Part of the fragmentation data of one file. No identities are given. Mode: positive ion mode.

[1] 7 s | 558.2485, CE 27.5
135.080 : 100.0
149.096 : 25.9
193.086 : 62.9
447.179 : 37.3

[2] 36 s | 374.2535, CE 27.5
139.002 : 42.6
157.013 : 100.0

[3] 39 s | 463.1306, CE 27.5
223.063 : 51.2
299.062 : 100.0

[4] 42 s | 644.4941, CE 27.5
68.971 : 62.8
89.060 : 100.0

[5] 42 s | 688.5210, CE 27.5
68.890 : 66.3
89.060 : 100.0

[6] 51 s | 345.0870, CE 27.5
68.817 : 2.2
345.086 : 100.0

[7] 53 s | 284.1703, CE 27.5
73.028 : 81.2
89.060 : 100.0
133.086 : 90.4
164.920 : 53.1
239.149 : 71.3

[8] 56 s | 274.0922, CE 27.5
121.028 : 100.0

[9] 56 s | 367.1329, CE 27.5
197.059 : 100.0
367.132 : 73.0

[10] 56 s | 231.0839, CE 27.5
231.084 : 100.0
231.118 : 13.1

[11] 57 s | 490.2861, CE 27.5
89.060 : 99.1
103.039 : 100.0

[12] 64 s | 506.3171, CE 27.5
69.087 : 79.0
89.059 : 100.0
133.086 : 96.2
